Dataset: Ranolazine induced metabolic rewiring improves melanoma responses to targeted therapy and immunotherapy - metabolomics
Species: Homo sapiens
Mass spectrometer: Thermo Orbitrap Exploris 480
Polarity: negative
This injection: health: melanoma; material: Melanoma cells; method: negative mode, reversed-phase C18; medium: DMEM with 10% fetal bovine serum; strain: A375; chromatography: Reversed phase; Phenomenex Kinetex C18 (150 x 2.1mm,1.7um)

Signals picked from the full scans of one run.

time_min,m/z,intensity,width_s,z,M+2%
1.84,317.124,1.2e6,2,1,-
1.84,329.161,8.1e5,2,1,-
1.85,271.119,9.3e5,3,1,-
1.85,83.025,2.8e6,7,1,-
1.85,299.045,2.3e6,4,1,10
1.85,116.929,1.8e6,6,-,-
1.85,514.673,8.7e5,2,2,-
1.85,89.024,8.0e5,10,-,-
1.85,241.108,7.4e5,2,1,-
1.86,299.099,9.4e6,6,1,7
1.86,285.083,8.8e6,5,1,7
1.86,141.017,6.4e6,12,-,-
1.86,127.001,2.9e6,9,-,-
1.86,275.054,1.1e6,6,-,-
1.86,239.078,2.6e7,5,1,7
1.86,240.077,2.5e6,6,1,5
1.86,112.986,1.5e6,12,-,-
1.86,221.067,8.6e5,5,-,-
1.86,300.098,7.9e5,5,1,8
1.89,83.025,2.4e6,10,-,-
1.89,215.092,7.6e5,3,1,-
1.90,207.106,1.4e6,4,1,4
1.92,242.176,4.9e6,1,1,-
1.92,315.145,8.7e5,4,1,-
1.92,301.129,7.9e5,3,1,-
1.92,619.289,1.7e6,1,1,-
1.92,315.181,1.1e6,2,1,-
1.92,222.125,1.1e6,10,1,-
1.93,265.148,1.9e7,1,1,4
1.93,221.121,1.1e7,9,-,-
1.93,297.153,7.3e6,2,1,6
1.93,237.098,9.0e5,11,-,-
1.95,239.067,1.3e6,1,1,-
1.96,311.169,2.1e7,2,1,5
1.96,279.164,8.5e5,2,1,-
1.96,309.174,2.5e6,2,1,5
1.97,116.929,3.5e6,7,-,-
1.97,353.200,1.9e6,2,1,-
1.98,325.184,2.1e7,2,1,5
1.98,293.179,4.8e6,2,1,4
1.98,397.227,8.5e5,2,1,-
1.99,283.264,1.7e6,26,-,-
2.00,141.017,3.7e6,3,-,-
2.00,213.150,2.2e6,2,1,-
2.01,339.200,2.2e7,2,1,6
2.01,599.320,9.4e6,1,1,8
2.01,116.929,7.8e6,2,-,-
2.01,420.130,6.5e6,2,1,4
2.01,697.342,2.8e6,1,1,-
2.01,307.195,1.6e6,1,-,-
2.01,443.142,1.0e6,3,-,-
2.01,571.291,9.4e5,1,1,-
2.01,199.134,9.2e5,2,-,-
2.01,557.275,7.6e5,1,-,-
2.01,417.155,7.0e8,2,1,4
2.01,403.140,2.3e8,2,1,3
2.01,393.111,3.8e7,2,1,33
2.01,715.276,3.5e6,1,1,15
2.01,227.401,3.3e6,3,-,-
2.01,337.206,3.1e6,1,1,-
2.01,104.289,2.4e6,2,-,-
2.01,453.271,2.1e6,19,1,14
2.01,775.297,2.1e6,2,1,-
2.01,722.513,1.2e6,6,1,24
2.01,418.140,1.2e6,2,-,-
2.01,641.406,1.1e6,2,1,-
2.01,429.180,1.1e6,11,-,-
2.02,202.079,6.2e6,2,1,-
2.02,227.398,2.3e6,1,-,-
2.02,400.140,1.9e6,2,1,-
2.02,524.299,1.9e6,2,1,-
2.02,251.093,1.0e6,2,-,-
2.02,407.265,8.9e5,2,-,-
2.02,930.980,7.7e5,2,2,-
2.02,116.929,1.0e7,2,-,-
2.02,473.283,2.3e6,1,1,-
2.02,381.232,1.2e6,1,-,-
2.03,117.929,1.2e6,2,-,-
2.03,321.211,2.9e6,1,-,-
2.03,257.176,1.1e6,1,-,-
2.03,425.258,1.0e6,1,-,-
2.04,788.545,4.0e6,10,1,13
2.04,293.176,3.3e6,1,1,-
2.04,470.261,1.9e6,3,1,-
2.04,443.242,1.6e6,2,-,-
2.04,836.545,1.6e6,9,-,-
2.04,834.529,1.4e6,10,-,-
2.04,419.151,1.2e6,10,-,-
2.04,787.533,9.4e5,10,-,-
2.04,343.213,1.8e6,2,1,-
2.05,835.533,8.1e5,9,-,-
2.05,357.134,7.8e5,2,1,-
2.07,810.529,8.7e5,10,-,-
2.08,143.108,2.0e6,2,1,-
2.09,299.186,9.6e5,2,1,-
2.09,239.060,3.9e6,2,1,9
2.09,223.028,1.3e6,2,-,-
2.10,293.176,1.2e6,2,1,-
2.10,786.529,1.6e6,12,-,-
2.11,837.548,8.3e5,9,1,24
